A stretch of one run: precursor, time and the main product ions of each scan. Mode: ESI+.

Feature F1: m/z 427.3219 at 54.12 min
data <- data.frame(mz = c(57.0708, 69.0707, 81.0706, 83.0862, 95.0861, 107.0860, 109.1017, 119.0858, 121.1015, 123.1172, 249.1643, 251.1797, 267.1744, 285.1852, 375.3048, 409.3103, 409.3477, 427.3209),
  intensity = c(15, 100, 86, 37, 21, 17, 19, 19, 14, 14, 25, 20, 14, 21, 41, 19, 12, 16))

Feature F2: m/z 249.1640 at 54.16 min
data <- data.frame(mz = c(81.0706, 83.0863, 95.0862, 107.0859, 109.1016, 114.0719, 148.9901, 157.1014, 161.0962, 193.1012, 202.7974, 207.1172, 208.1208, 209.0783, 219.1179, 234.1404, 235.1483, 249.1641),
  intensity = c(9, 2, 12, 2, 3, 3, 2, 5, 7, 6, 2, 27, 3, 3, 2, 6, 3, 100))

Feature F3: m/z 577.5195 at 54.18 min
data <- data.frame(mz = c(57.0708, 67.0551, 69.0708, 71.0864, 81.0707, 83.0863, 85.1020, 95.0862, 97.1018, 109.1017, 119.0861, 120.9957, 121.1018, 123.1173, 135.1171, 149.1328, 173.1328, 577.5207),
  intensity = c(55, 49, 51, 59, 87, 65, 32, 100, 54, 70, 31, 27, 30, 32, 31, 18, 38, 17))

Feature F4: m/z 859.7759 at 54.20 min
data <- data.frame(mz = c(67.0551, 69.0708, 71.0864, 81.0706, 83.0863, 95.0862, 97.1019, 107.0861, 109.1017, 111.1174, 121.1016, 123.1172, 135.1171, 149.1329, 247.2427, 265.2531, 577.5201, 603.5377),
  intensity = c(49, 43, 22, 78, 54, 100, 48, 14, 55, 16, 37, 26, 40, 19, 14, 24, 38, 19))

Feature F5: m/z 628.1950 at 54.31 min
data <- data.frame(mz = c(73.0476, 91.0580, 149.0451, 223.0640, 224.0640, 225.0430, 268.9787, 281.0509, 285.0099, 286.0106, 299.0621, 300.0622, 303.0206, 341.0165, 355.0699, 356.0701, 359.0284, 360.0281),
  intensity = c(46, 42, 13, 54, 8, 14, 18, 11, 67, 8, 42, 10, 10, 13, 100, 26, 37, 9))

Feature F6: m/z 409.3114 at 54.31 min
data <- data.frame(mz = c(69.0707, 81.0706, 83.0862, 95.0861, 107.0860, 109.1016, 173.0963, 183.1171, 191.1068, 239.1432, 247.1483, 248.1560, 249.1641, 265.1588, 267.1745, 363.3044, 391.2997, 409.3107),
  intensity = c(100, 19, 33, 24, 22, 13, 27, 15, 25, 14, 36, 12, 17, 50, 25, 13, 28, 34))

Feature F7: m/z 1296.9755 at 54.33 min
data <- data.frame(mz = c(107.0861, 157.1015, 191.1068, 197.1329, 223.1490, 249.1644, 250.1714, 251.1799, 267.1747, 285.1850, 305.2267, 375.3047, 376.3085, 391.2995, 392.3037, 393.3133),
  intensity = c(2, 3, 3, 2, 3, 15, 3, 10, 4, 2, 2, 100, 16, 3, 2, 2))

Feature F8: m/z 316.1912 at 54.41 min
data <- data.frame(mz = c(70.0660, 116.0709, 119.0859, 120.0892, 131.0857, 145.1014, 159.0806, 172.0884, 173.0965, 173.1327, 174.0997, 174.1360, 183.1170, 201.1276, 202.1309),
  intensity = c(3, 5, 55, 4, 18, 5, 2, 6, 17, 100, 2, 10, 4, 81, 10))

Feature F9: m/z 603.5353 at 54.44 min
data <- data.frame(mz = c(55.0552, 57.0707, 67.0551, 69.0707, 79.0549, 81.0706, 83.0863, 93.0706, 95.0862, 97.1018, 107.0861, 109.1017, 111.1174, 121.1016, 123.1171, 135.1171, 149.1325, 265.2532),
  intensity = c(22, 15, 64, 67, 20, 76, 74, 29, 100, 54, 22, 55, 14, 55, 17, 56, 27, 16))

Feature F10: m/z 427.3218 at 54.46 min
data <- data.frame(mz = c(69.0707, 81.0706, 83.0863, 95.0862, 107.0861, 109.1017, 157.1015, 187.1121, 191.1069, 249.1641, 250.1719, 251.1799, 267.1747, 285.1853, 375.3049, 376.3082, 409.3108, 427.3221),
  intensity = c(100, 85, 28, 13, 15, 11, 9, 9, 12, 31, 15, 22, 11, 18, 53, 16, 12, 10))

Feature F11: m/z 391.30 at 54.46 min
data <- data.frame(mz = c(69.0707, 81.0706, 83.0863, 95.0862, 149.0236, 157.1015, 209.1329, 211.1485, 223.1485, 239.1434, 247.1485, 248.1564, 249.1642, 265.1591, 266.1652, 267.1747, 373.2894, 391.3000),
  intensity = c(95, 25, 36, 24, 42, 17, 22, 18, 18, 36, 69, 39, 34, 64, 20, 23, 59, 100))

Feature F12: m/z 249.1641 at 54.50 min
data <- data.frame(mz = c(105.0704, 155.0858, 157.1014, 161.0964, 167.0859, 181.1016, 193.1016, 195.1173, 202.7949, 203.1068, 207.1173, 208.1208, 219.1170, 220.1251, 221.1331, 234.1409, 235.1485, 249.1642),
  intensity = c(2, 3, 4, 4, 1, 1, 7, 1, 1, 1, 22, 3, 2, 1, 2, 6, 4, 100))

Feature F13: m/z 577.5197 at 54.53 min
data <- data.frame(mz = c(55.0552, 57.0708, 67.0551, 69.0707, 71.0863, 81.0706, 83.0863, 85.1019, 95.0862, 97.1018, 109.1017, 111.1172, 120.9958, 121.1017, 123.1172, 135.1173, 149.1329, 173.1331),
  intensity = c(16, 43, 40, 52, 45, 63, 48, 15, 100, 45, 59, 15, 21, 22, 19, 25, 18, 15))

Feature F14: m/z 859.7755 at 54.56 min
data <- data.frame(mz = c(67.0551, 69.0707, 71.0863, 81.0707, 83.0863, 85.1019, 93.0706, 95.0862, 97.1018, 107.0861, 109.1017, 121.1016, 123.1173, 135.1171, 149.1327, 247.2431, 265.2532, 577.5198),
  intensity = c(40, 44, 23, 79, 54, 18, 16, 100, 50, 16, 59, 32, 28, 33, 21, 11, 29, 31))

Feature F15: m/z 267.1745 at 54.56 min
data <- data.frame(mz = c(98.9848, 105.0705, 136.0620, 157.1014, 169.1012, 181.1015, 193.1016, 207.1172, 221.1328, 234.1409, 248.1519, 249.1641, 250.1675, 267.1748),
  intensity = c(9, 2, 19, 9, 3, 5, 4, 17, 5, 9, 7, 100, 15, 74))

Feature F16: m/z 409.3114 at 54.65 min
data <- data.frame(mz = c(69.0707, 81.0706, 83.0863, 95.0862, 107.0861, 109.1017, 173.0965, 191.1069, 239.1433, 247.1484, 249.1643, 265.1590, 267.1746, 284.1775, 323.1280, 335.1279, 391.3001, 409.3110),
  intensity = c(100, 20, 37, 23, 19, 13, 25, 30, 15, 26, 14, 34, 27, 13, 24, 15, 26, 48))

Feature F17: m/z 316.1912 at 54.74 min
data <- data.frame(mz = c(70.0660, 116.0711, 119.0860, 120.0893, 131.0858, 145.1014, 159.0806, 172.0885, 173.0965, 173.1328, 174.1361, 183.1171, 201.1277, 202.1311, 316.1935),
  intensity = c(4, 5, 61, 4, 20, 5, 3, 4, 17, 100, 12, 4, 84, 11, 2))

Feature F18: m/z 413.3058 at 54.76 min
data <- data.frame(mz = c(57.0708, 69.0707, 81.0707, 83.0862, 95.0861, 107.0860, 109.0653, 119.0860, 133.1014, 147.0806, 159.1172, 161.0963, 173.1330, 187.1487, 215.1434, 285.2216, 303.2322, 304.2357),
  intensity = c(10, 55, 17, 23, 15, 9, 18, 8, 12, 9, 9, 17, 10, 13, 13, 37, 100, 15))

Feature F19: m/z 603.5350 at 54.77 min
data <- data.frame(mz = c(55.0551, 57.0708, 67.0551, 69.0707, 79.0550, 81.0706, 83.0863, 93.0706, 95.0862, 97.1018, 107.0861, 109.1017, 111.1173, 121.1016, 123.1172, 135.1171, 149.1328, 265.2530),
  intensity = c(14, 12, 48, 61, 15, 75, 64, 21, 100, 48, 15, 52, 17, 49, 18, 53, 22, 16))

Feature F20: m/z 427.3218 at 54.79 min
data <- data.frame(mz = c(57.0708, 69.0707, 81.0706, 83.0863, 95.0862, 107.0861, 109.1017, 157.1014, 173.0966, 191.1070, 249.1642, 250.1726, 251.1796, 267.1747, 285.1854, 375.3047, 376.3077, 409.3101),
  intensity = c(11, 100, 63, 29, 16, 15, 13, 11, 12, 13, 26, 12, 14, 20, 17, 39, 12, 19))

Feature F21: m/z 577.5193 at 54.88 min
data <- data.frame(mz = c(55.0551, 57.0707, 67.0550, 69.0707, 71.0863, 81.0706, 83.0862, 85.1018, 93.0704, 95.0861, 97.1018, 109.1016, 121.1014, 123.1171, 135.1171, 149.1326, 537.3105, 577.5190),
  intensity = c(14, 38, 38, 48, 40, 65, 50, 28, 11, 100, 37, 55, 23, 21, 24, 16, 11, 13))

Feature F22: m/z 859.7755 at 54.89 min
data <- data.frame(mz = c(67.0551, 69.0707, 71.0863, 81.0706, 83.0862, 85.1018, 95.0861, 97.1018, 109.1017, 111.1173, 121.1015, 123.1172, 135.1171, 149.1327, 247.2424, 265.2530, 577.5193, 603.5358),
  intensity = c(44, 46, 23, 81, 64, 19, 100, 49, 61, 19, 41, 32, 39, 17, 17, 27, 37, 18))

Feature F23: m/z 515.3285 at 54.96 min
data <- data.frame(mz = c(95.0862, 291.0786, 347.1408, 348.1446, 403.2043, 404.2076, 459.2672),
  intensity = c(3, 8, 40, 4, 100, 20, 9))

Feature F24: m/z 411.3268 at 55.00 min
data <- data.frame(mz = c(57.0708, 69.0707, 83.0862, 109.1016, 123.1172, 125.1327, 191.1068, 219.1383, 245.1538, 267.1743, 269.1902, 285.1851, 286.1924, 287.2007, 315.2317, 341.2473, 393.3155, 411.3264),
  intensity = c(10, 72, 30, 15, 8, 7, 18, 7, 7, 10, 9, 12, 7, 20, 14, 12, 10, 100))

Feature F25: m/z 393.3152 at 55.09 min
data <- data.frame(mz = c(57.0707, 69.0707, 83.0862, 95.0861, 157.1013, 175.1120, 195.1167, 209.1327, 211.1482, 223.1482, 235.1483, 249.1640, 250.1719, 251.1798, 267.1747, 375.3046, 376.3083, 393.3156),
  intensity = c(12, 100, 35, 9, 22, 12, 10, 14, 9, 19, 12, 84, 37, 44, 12, 77, 20, 10))

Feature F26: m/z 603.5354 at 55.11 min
data <- data.frame(mz = c(55.0551, 57.0708, 67.0550, 69.0706, 79.0549, 81.0706, 83.0862, 93.0704, 95.0861, 97.1017, 107.0859, 109.1016, 111.1172, 121.1015, 123.1171, 135.1170, 149.1326, 265.2527),
  intensity = c(15, 12, 56, 65, 14, 83, 62, 23, 100, 52, 19, 59, 20, 58, 17, 47, 23, 17))

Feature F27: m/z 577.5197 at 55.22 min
data <- data.frame(mz = c(55.0551, 57.0708, 67.0550, 69.0707, 71.0863, 81.0706, 83.0863, 85.1019, 93.0705, 95.0862, 97.1018, 109.1017, 111.1172, 121.1016, 123.1172, 135.1171, 149.1327, 577.5206),
  intensity = c(11, 38, 40, 44, 39, 70, 48, 20, 12, 100, 39, 52, 12, 28, 20, 27, 13, 12))

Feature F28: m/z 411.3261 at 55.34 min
data <- data.frame(mz = c(57.0708, 69.0707, 81.0706, 83.0863, 95.0862, 109.1017, 123.1171, 135.0807, 173.0964, 175.1120, 191.1069, 269.1903, 285.1855, 287.2007, 315.2321, 341.2474, 393.3163, 411.3266),
  intensity = c(12, 91, 9, 30, 10, 15, 8, 20, 15, 9, 33, 13, 13, 17, 10, 10, 13, 100))

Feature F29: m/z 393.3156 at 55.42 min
data <- data.frame(mz = c(57.0708, 69.0707, 81.0707, 83.0863, 95.0862, 109.1018, 157.1015, 195.1172, 209.1328, 211.1485, 223.1484, 249.1642, 250.1716, 251.1798, 267.1747, 375.3048, 376.3082, 393.3161),
  intensity = c(11, 100, 8, 31, 9, 9, 15, 9, 12, 8, 16, 61, 26, 44, 12, 60, 15, 8))

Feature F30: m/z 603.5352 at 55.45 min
data <- data.frame(mz = c(55.0552, 67.0551, 69.0707, 79.0550, 81.0707, 83.0863, 93.0706, 95.0862, 97.1019, 107.0861, 109.1017, 111.1174, 121.1016, 123.1173, 135.1171, 149.1327, 247.2424, 265.2531),
  intensity = c(11, 53, 64, 16, 76, 63, 27, 100, 54, 20, 53, 20, 56, 17, 50, 24, 12, 18))

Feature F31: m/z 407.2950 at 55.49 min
data <- data.frame(mz = c(57.0708, 69.0707, 81.0706, 83.0862, 107.0860, 109.1015, 119.0496, 147.1171, 149.1326, 171.0807, 189.0913, 249.1643, 265.1589, 283.1697, 389.1753, 389.2843, 390.1782, 407.2954),
  intensity = c(13, 100, 19, 65, 17, 15, 64, 14, 15, 22, 19, 14, 30, 17, 45, 16, 15, 71))

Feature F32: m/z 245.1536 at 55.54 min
data <- data.frame(mz = c(55.0187, 71.0499, 119.0859, 143.0858, 157.1014, 161.0962, 171.1169, 173.1327, 175.1119, 183.1171, 185.0965, 185.1327, 187.1123, 189.1277, 199.1481, 209.1327, 227.1433, 245.1536),
  intensity = c(29, 30, 27, 38, 100, 28, 86, 94, 57, 47, 56, 53, 42, 52, 29, 23, 38, 69))

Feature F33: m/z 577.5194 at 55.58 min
data <- data.frame(mz = c(55.0551, 57.0708, 67.0550, 69.0707, 71.0863, 81.0706, 83.0862, 85.1018, 93.0705, 95.0861, 97.1018, 109.1016, 111.1172, 121.1015, 123.1172, 135.1170, 149.1327, 577.5202),
  intensity = c(15, 44, 38, 42, 36, 77, 57, 29, 15, 100, 43, 58, 14, 31, 25, 28, 12, 12))

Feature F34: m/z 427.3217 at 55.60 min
data <- data.frame(mz = c(67.0551, 69.0707, 81.0706, 83.0862, 95.0862, 109.0653, 267.1747, 285.1852, 299.2375, 301.2529, 327.2682, 363.3044, 367.2996, 381.3155, 391.3002, 409.3109, 410.3146, 427.3218),
  intensity = c(12, 100, 24, 38, 13, 19, 15, 16, 17, 18, 19, 19, 20, 15, 25, 75, 21, 93))

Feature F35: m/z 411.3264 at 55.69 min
data <- data.frame(mz = c(57.0708, 69.0707, 81.0706, 83.0862, 95.0862, 107.0860, 109.1017, 123.1170, 125.1328, 135.0806, 173.0963, 175.1120, 191.1068, 267.1751, 269.1905, 285.1846, 393.3156, 411.3267),
  intensity = c(13, 94, 13, 32, 12, 11, 13, 9, 8, 16, 25, 16, 45, 10, 14, 8, 20, 100))

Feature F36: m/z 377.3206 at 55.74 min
data <- data.frame(mz = c(57.0708, 69.0707, 81.0706, 83.0862, 95.0861, 109.1017, 157.1014, 159.1170, 171.1169, 183.1171, 197.1328, 199.1484, 211.1485, 251.1797, 252.1877, 253.1954, 293.2269, 377.3205),
  intensity = c(11, 100, 15, 34, 8, 11, 38, 31, 11, 10, 7, 7, 9, 27, 14, 18, 10, 77))

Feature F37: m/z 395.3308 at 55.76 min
data <- data.frame(mz = c(57.0708, 69.0707, 81.0706, 83.0863, 95.0861, 109.1017, 125.1328, 199.1485, 211.1484, 213.1641, 251.1798, 253.1955, 269.1905, 293.2266, 307.2422, 311.2372, 377.3205, 395.3317),
  intensity = c(11, 100, 7, 31, 6, 6, 7, 10, 12, 7, 16, 11, 7, 8, 5, 6, 11, 7))

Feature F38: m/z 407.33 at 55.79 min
data <- data.frame(mz = c(55.0551, 57.0708, 69.0707, 81.0706, 83.0863, 95.0861, 97.1018, 157.1015, 209.1330, 223.1483, 249.1641, 250.1716, 251.1798, 277.1954, 291.2110, 389.1755, 389.3206, 390.3239),
  intensity = c(5, 6, 100, 8, 67, 4, 6, 5, 5, 7, 18, 6, 8, 4, 5, 7, 36, 8))

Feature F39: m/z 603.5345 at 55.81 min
data <- data.frame(mz = c(67.0550, 69.0707, 79.0550, 81.0706, 83.0862, 93.0705, 95.0861, 97.1018, 107.0860, 109.1016, 111.1173, 121.1015, 123.1172, 135.1170, 149.1327, 247.2422, 265.2527, 603.5345),
  intensity = c(54, 68, 15, 84, 69, 25, 100, 56, 20, 54, 17, 59, 20, 53, 20, 14, 16, 13))

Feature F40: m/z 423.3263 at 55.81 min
data <- data.frame(mz = c(57.0708, 69.0707, 81.0706, 83.0863, 95.0862, 97.1017, 109.1018, 173.0966, 197.1328, 209.1329, 211.1486, 239.1434, 247.1485, 265.1590, 275.1800, 387.3055, 405.3164, 423.3266),
  intensity = c(11, 100, 33, 72, 22, 12, 27, 16, 11, 11, 15, 15, 25, 32, 20, 11, 22, 15))

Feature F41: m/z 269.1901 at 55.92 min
data <- data.frame(mz = c(73.0035, 81.0707, 121.1017, 136.0621, 148.9868, 157.1017, 170.1544, 171.1171, 183.1167, 195.1173, 197.1328, 199.1486, 209.1328, 211.1485, 228.2325, 251.1798, 252.1839, 269.1904),
  intensity = c(4, 6, 4, 10, 5, 5, 5, 14, 4, 19, 4, 4, 22, 17, 26, 98, 12, 100))

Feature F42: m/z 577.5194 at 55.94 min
data <- data.frame(mz = c(55.0552, 57.0708, 67.0550, 69.0707, 71.0864, 81.0706, 83.0863, 85.1019, 95.0862, 97.1018, 109.1017, 121.1016, 123.1171, 135.1172, 149.1328, 165.1641, 183.1747, 292.0254),
  intensity = c(13, 46, 44, 59, 38, 81, 61, 26, 100, 40, 59, 30, 35, 34, 18, 13, 17, 7))

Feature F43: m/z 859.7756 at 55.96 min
data <- data.frame(mz = c(67.0551, 69.0707, 71.0863, 81.0706, 83.0863, 85.1019, 95.0862, 97.1018, 109.1017, 111.1173, 121.1016, 123.1172, 135.1171, 149.1328, 247.2424, 265.2528, 577.5202, 603.5355),
  intensity = c(43, 50, 26, 80, 67, 17, 100, 51, 62, 18, 38, 24, 36, 19, 16, 30, 42, 16))

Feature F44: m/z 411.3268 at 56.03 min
data <- data.frame(mz = c(69.0707, 81.0706, 83.0863, 95.0862, 107.0860, 109.1017, 121.1016, 133.1014, 145.1014, 147.1171, 173.0964, 175.1120, 191.1069, 199.1484, 267.1747, 269.1903, 393.3157, 411.3267),
  intensity = c(100, 23, 35, 20, 21, 14, 13, 11, 13, 11, 18, 20, 18, 11, 11, 21, 29, 52))

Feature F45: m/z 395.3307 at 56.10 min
data <- data.frame(mz = c(57.0708, 69.0707, 81.0706, 83.0863, 109.1017, 125.1328, 157.1015, 159.1171, 199.1485, 211.1484, 213.1640, 251.1798, 253.1953, 269.1903, 293.2267, 311.2372, 377.3208, 395.3315),
  intensity = c(8, 100, 8, 35, 6, 7, 7, 7, 10, 14, 9, 17, 13, 7, 9, 6, 15, 9))

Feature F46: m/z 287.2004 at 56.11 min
data <- data.frame(mz = c(69.0707, 95.0861, 107.0861, 111.1174, 131.0858, 133.1014, 145.1013, 147.1169, 157.1013, 159.1170, 211.1485, 227.1798, 229.1586, 241.1953, 251.1795, 259.2060, 269.1901, 287.2005),
  intensity = c(16, 14, 9, 24, 12, 13, 19, 11, 11, 13, 29, 15, 11, 41, 39, 16, 100, 72))

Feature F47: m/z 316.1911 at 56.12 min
data <- data.frame(mz = c(70.0659, 116.0711, 119.0859, 120.0892, 131.0858, 145.1013, 159.0806, 172.0885, 173.0964, 173.1327, 174.1360, 183.1170, 201.1276, 202.1310),
  intensity = c(3, 5, 58, 5, 20, 6, 3, 5, 18, 100, 11, 3, 83, 10))

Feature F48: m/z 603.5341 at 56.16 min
data <- data.frame(mz = c(55.0552, 67.0551, 69.0707, 79.0551, 81.0706, 83.0863, 93.0706, 95.0862, 97.1018, 107.0861, 109.1017, 111.1174, 121.1017, 123.1173, 135.1171, 149.1328, 247.2423, 265.2532),
  intensity = c(27, 54, 65, 17, 83, 59, 27, 100, 50, 15, 50, 17, 52, 20, 56, 26, 13, 15))

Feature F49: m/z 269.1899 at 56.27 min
data <- data.frame(mz = c(73.0068, 81.0708, 93.0706, 95.0862, 109.1016, 121.1014, 157.1016, 171.1170, 173.0961, 175.1121, 195.1173, 202.7959, 209.1328, 211.1481, 228.2327, 251.1799, 252.1828, 269.1903),
  intensity = c(4, 5, 5, 4, 3, 4, 6, 11, 4, 5, 13, 5, 19, 16, 10, 86, 19, 100))

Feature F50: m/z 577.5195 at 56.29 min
data <- data.frame(mz = c(55.0552, 57.0708, 67.0551, 69.0707, 71.0864, 81.0707, 83.0863, 85.1019, 95.0862, 97.1018, 109.1018, 121.1016, 123.1172, 135.1170, 149.1329, 183.1747, 265.2531, 577.5191),
  intensity = c(15, 46, 42, 46, 44, 76, 58, 27, 100, 43, 67, 26, 23, 30, 11, 43, 13, 14))

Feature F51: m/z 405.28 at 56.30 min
data <- data.frame(mz = c(69.0707, 81.0706, 83.0862, 95.0861, 197.1328, 199.1486, 201.1277, 209.1329, 225.1275, 227.1432, 253.1586, 263.1442, 265.1593, 279.1382, 280.1459, 281.1541, 377.2843, 405.2799),
  intensity = c(18, 5, 11, 5, 5, 5, 4, 4, 10, 16, 8, 5, 5, 10, 8, 13, 6, 100))

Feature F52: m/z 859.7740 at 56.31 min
data <- data.frame(mz = c(67.0551, 69.0707, 71.0863, 81.0706, 83.0862, 85.1019, 93.0705, 95.0862, 97.1018, 109.1017, 111.1174, 121.1016, 123.1172, 135.1171, 149.1326, 265.2525, 577.5192, 603.5359),
  intensity = c(35, 35, 28, 70, 49, 15, 15, 100, 43, 56, 17, 31, 26, 33, 15, 25, 32, 15))

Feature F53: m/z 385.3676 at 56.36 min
data <- data.frame(mz = c(57.0708, 69.0707, 71.0864, 81.0706, 83.0863, 85.1019, 95.0862, 97.1018, 107.0861, 109.1017, 121.1016, 123.1172, 125.0965, 135.1171, 139.1119, 149.1328, 163.1484, 177.1640),
  intensity = c(99, 94, 91, 84, 88, 68, 99, 100, 36, 60, 74, 39, 42, 91, 52, 84, 67, 39))

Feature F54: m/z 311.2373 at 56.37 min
data <- data.frame(mz = c(69.0706, 73.0052, 81.0704, 95.0861, 101.0602, 114.0722, 119.0860, 131.0855, 148.9912, 149.1330, 173.1328, 185.1328, 202.7915, 206.0280, 251.1799, 292.0300, 293.2270, 311.2369),
  intensity = c(6, 6, 6, 9, 6, 6, 9, 7, 8, 6, 9, 6, 9, 5, 7, 5, 46, 100))

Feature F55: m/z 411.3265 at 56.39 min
data <- data.frame(mz = c(57.0708, 69.0707, 81.0706, 83.0862, 95.0861, 107.0860, 109.1017, 121.1015, 133.1013, 135.1170, 173.0963, 175.1119, 191.1069, 251.1797, 267.1747, 269.1899, 393.3156, 411.3267),
  intensity = c(12, 100, 19, 31, 18, 19, 15, 11, 10, 10, 15, 15, 27, 10, 10, 14, 26, 53))

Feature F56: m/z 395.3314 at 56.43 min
data <- data.frame(mz = c(57.0708, 69.0707, 81.0706, 83.0863, 95.0862, 109.1017, 125.1328, 157.1014, 159.1171, 199.1484, 211.1484, 213.1640, 251.1798, 253.1954, 269.1902, 293.2266, 377.3206, 395.3316),
  intensity = c(9, 100, 8, 34, 5, 7, 7, 6, 5, 9, 12, 8, 17, 13, 7, 8, 12, 8))

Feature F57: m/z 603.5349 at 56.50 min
data <- data.frame(mz = c(55.0552, 57.0708, 67.0551, 69.0707, 79.0550, 81.0706, 83.0863, 93.0705, 95.0862, 97.1018, 107.0861, 109.1017, 111.1173, 121.1016, 123.1172, 135.1171, 149.1327, 265.2527),
  intensity = c(17, 14, 50, 63, 14, 84, 62, 24, 100, 53, 19, 56, 16, 58, 23, 53, 25, 15))

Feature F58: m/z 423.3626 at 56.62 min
data <- data.frame(mz = c(57.0707, 69.0707, 71.0863, 81.0705, 83.0862, 95.0861, 107.0860, 109.1016, 121.1014, 123.1171, 147.1170, 161.1326, 173.0962, 205.1589, 393.3157, 394.3190, 405.3517, 423.3627),
  intensity = c(8, 14, 8, 8, 9, 10, 7, 12, 6, 9, 8, 7, 12, 7, 25, 9, 10, 100))

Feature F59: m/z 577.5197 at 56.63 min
data <- data.frame(mz = c(55.0551, 57.0708, 67.0550, 69.0707, 71.0863, 81.0706, 83.0862, 85.1019, 93.0705, 95.0861, 97.1017, 109.1017, 111.1172, 121.1015, 123.1172, 135.1170, 149.1326, 577.5198),
  intensity = c(16, 43, 43, 51, 43, 78, 64, 31, 15, 100, 49, 59, 13, 34, 24, 31, 13, 13))

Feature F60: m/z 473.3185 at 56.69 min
data <- data.frame(mz = c(249.0685, 305.1304, 306.1336, 361.1926, 362.1960, 417.2564, 418.2594, 433.3087),
  intensity = c(3, 25, 3, 100, 17, 11, 3, 11))

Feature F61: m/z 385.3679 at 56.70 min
data <- data.frame(mz = c(57.0708, 69.0707, 71.0863, 81.0706, 83.0862, 85.1018, 95.0861, 97.0654, 97.1018, 107.0860, 109.1016, 111.1174, 121.1016, 135.1171, 139.1120, 149.1327, 153.1276, 163.1483),
  intensity = c(97, 92, 99, 89, 88, 60, 96, 36, 100, 44, 61, 36, 71, 80, 43, 75, 37, 46))

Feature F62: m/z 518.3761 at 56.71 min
data <- data.frame(mz = c(148.9918, 149.0450, 167.0557, 202.7978, 281.0517, 299.0624, 305.1311, 344.9768, 361.1929, 362.1957, 417.2563, 418.2605, 456.2858, 473.3191),
  intensity = c(2, 5, 4, 2, 5, 14, 8, 2, 100, 15, 51, 12, 2, 11))

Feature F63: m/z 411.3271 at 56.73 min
data <- data.frame(mz = c(57.0708, 67.0550, 69.0707, 81.0706, 83.0862, 95.0861, 107.0860, 109.1016, 121.1015, 135.1171, 145.1014, 173.0963, 175.1120, 191.1068, 269.1899, 287.2009, 393.3159, 411.3264),
  intensity = c(12, 9, 100, 21, 36, 17, 14, 13, 9, 9, 9, 26, 20, 46, 14, 9, 26, 35))

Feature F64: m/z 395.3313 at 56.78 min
data <- data.frame(mz = c(57.0708, 67.0551, 69.0707, 81.0706, 83.0863, 95.0862, 109.1017, 125.1329, 199.1485, 211.1485, 213.1641, 251.1799, 253.1955, 269.1902, 293.2267, 311.2370, 377.3208, 395.3317),
  intensity = c(9, 5, 100, 7, 32, 7, 6, 7, 10, 13, 8, 16, 11, 6, 8, 6, 10, 9))

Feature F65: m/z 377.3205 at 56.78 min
data <- data.frame(mz = c(57.0707, 69.0706, 81.0705, 83.0862, 95.0861, 109.1016, 157.1013, 159.1169, 171.1170, 183.1170, 197.1326, 199.1483, 211.1484, 251.1796, 252.1874, 253.1952, 293.2263, 377.3202),
  intensity = c(10, 100, 16, 34, 8, 9, 36, 28, 11, 12, 8, 9, 8, 25, 15, 17, 10, 72))

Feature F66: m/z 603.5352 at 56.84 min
data <- data.frame(mz = c(67.0551, 69.0707, 79.0550, 81.0706, 83.0862, 93.0705, 95.0862, 97.1018, 107.0860, 109.1017, 111.1174, 121.1016, 123.1172, 135.1171, 149.1327, 247.2425, 265.2530, 603.5363),
  intensity = c(54, 65, 15, 80, 67, 23, 100, 51, 21, 51, 15, 55, 18, 48, 24, 11, 19, 9))

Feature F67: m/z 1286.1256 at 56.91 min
data <- data.frame(mz = c(95.0862, 145.1014, 175.1118, 365.3203, 383.3309, 401.3422, 402.3453),
  intensity = c(4, 3, 5, 5, 13, 100, 13))

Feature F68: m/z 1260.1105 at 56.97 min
data <- data.frame(mz = c(95.0862, 148.9912, 365.3206, 383.3311, 401.3422, 402.3456),
  intensity = c(4, 2, 7, 11, 100, 13))

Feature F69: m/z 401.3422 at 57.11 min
data <- data.frame(mz = c(59.0613, 69.0707, 81.0706, 83.0862, 95.0862, 97.1018, 109.1016, 123.1171, 135.1171, 157.1014, 159.1170, 175.1120, 239.1795, 365.3203, 366.3239, 383.3310, 384.3344, 401.3421),
  intensity = c(5, 4, 10, 3, 10, 4, 6, 4, 4, 4, 5, 9, 3, 12, 3, 22, 5, 100))

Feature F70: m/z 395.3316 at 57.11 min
data <- data.frame(mz = c(57.0708, 69.0707, 81.0706, 83.0863, 95.0862, 109.1017, 125.1328, 199.1485, 211.1484, 213.1641, 251.1798, 253.1953, 269.1902, 293.2265, 307.2425, 311.2369, 377.3208, 395.3315),
  intensity = c(10, 100, 7, 34, 5, 7, 7, 10, 13, 8, 16, 11, 7, 9, 5, 5, 10, 9))

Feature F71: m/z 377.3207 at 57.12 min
data <- data.frame(mz = c(57.0708, 69.0707, 81.0706, 83.0863, 95.0862, 109.1017, 125.1329, 157.1015, 159.1171, 171.1171, 183.1173, 197.1330, 199.1483, 251.1799, 252.1874, 253.1956, 293.2266, 377.3205),
  intensity = c(15, 92, 20, 40, 11, 10, 9, 52, 40, 14, 12, 10, 11, 25, 13, 17, 10, 100))

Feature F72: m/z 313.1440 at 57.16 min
data <- data.frame(mz = c(91.0549, 92.0583, 119.0861, 149.0236, 173.1328, 201.1277),
  intensity = c(100, 4, 6, 42, 10, 5))

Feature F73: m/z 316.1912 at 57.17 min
data <- data.frame(mz = c(70.0660, 116.0710, 119.0859, 120.0893, 131.0858, 145.1013, 159.0808, 172.0884, 173.0964, 173.1327, 174.0997, 174.1361, 183.1172, 201.1276, 202.1310),
  intensity = c(3, 5, 55, 4, 22, 5, 3, 4, 18, 100, 2, 11, 3, 80, 11))

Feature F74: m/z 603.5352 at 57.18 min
data <- data.frame(mz = c(57.0708, 67.0551, 69.0707, 79.0550, 81.0706, 83.0863, 93.0705, 95.0862, 97.1018, 107.0860, 109.1017, 111.1173, 121.1016, 123.1172, 135.1171, 149.1327, 247.2424, 265.2528),
  intensity = c(10, 54, 64, 14, 84, 65, 23, 100, 52, 18, 55, 15, 56, 17, 48, 23, 11, 17))

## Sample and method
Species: Aspergillus aculeatus
Instrument: Q Exactive
Title: FAC-MS A terreus
Keywords: FAC-MS
